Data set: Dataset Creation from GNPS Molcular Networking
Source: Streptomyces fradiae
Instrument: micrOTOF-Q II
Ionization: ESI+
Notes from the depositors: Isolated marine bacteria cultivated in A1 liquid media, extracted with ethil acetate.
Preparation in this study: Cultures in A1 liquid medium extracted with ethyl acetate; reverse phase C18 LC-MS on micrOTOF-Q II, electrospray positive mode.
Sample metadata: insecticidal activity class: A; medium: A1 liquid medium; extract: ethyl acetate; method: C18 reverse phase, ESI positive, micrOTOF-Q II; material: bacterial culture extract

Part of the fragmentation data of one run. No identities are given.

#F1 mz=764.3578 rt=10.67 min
strong (>30%): 130.084 338.128 467.208 468.210
medium (5-30%): 295.122 339.131 469.211
weak (<5%): 88.071 131.087 296.124 340.132

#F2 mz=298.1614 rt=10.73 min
strong (>30%): 130.065
medium (5-30%): 103.053 131.067
weak (<5%): 102.046 115.048 117.052 132.074

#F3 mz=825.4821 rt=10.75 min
strong (>30%): 338.128 467.205 468.209
medium (5-30%): 130.087 295.122 339.132 469.211
weak (<5%): 296.119 340.129

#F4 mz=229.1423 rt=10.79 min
strong (>30%): 100.072 103.059 124.033
medium (5-30%): 105.072 229.143

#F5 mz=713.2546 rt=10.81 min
strong (>30%): 338.128 467.205 468.209
medium (5-30%): 130.084 295.122 296.125 339.126 469.212

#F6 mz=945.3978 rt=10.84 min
strong (>30%): 338.129 467.208 468.212 479.212 480.211 481.220
medium (5-30%): 102.087 130.091 144.100 339.135 350.119 351.132 391.147 392.158 393.149 465.192 482.209 483.195

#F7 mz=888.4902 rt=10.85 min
strong (>30%): 338.128 467.206 468.209
medium (5-30%): 130.083 295.116 339.136 340.131 425.191 469.209 470.212
weak (<5%): 94.063 131.084 147.116 380.165 424.226 426.197 484.174 725.422

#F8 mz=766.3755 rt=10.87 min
strong (>30%): 338.128 467.206 468.209
medium (5-30%): 130.085 295.122 296.125 339.131 469.210
weak (<5%): 131.087 340.133

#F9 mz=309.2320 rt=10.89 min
strong (>30%): 290.079
medium (5-30%): 93.036 104.047 106.066 107.071 191.190 264.075 265.131 272.256 277.114 278.114 286.124 291.078 291.295 292.217 293.143 294.090 295.116

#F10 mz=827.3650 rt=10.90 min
strong (>30%): 338.127 467.205 468.206
medium (5-30%): 130.081 295.119 296.124 339.131 469.210
weak (<5%): 340.142 362.227

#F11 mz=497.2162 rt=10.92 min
strong (>30%): 350.127
medium (5-30%): 130.085 295.121 322.121 351.129 368.137
weak (<5%): 88.070 293.104 294.110 296.124 321.114 323.119 338.126 352.132 497.216

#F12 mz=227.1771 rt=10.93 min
strong (>30%): 114.087
medium (5-30%): 86.095 97.069 98.088 100.073 105.074 106.074 109.094 110.096 113.028 115.051 117.074 130.042 131.099 139.048 154.166 155.035 182.139
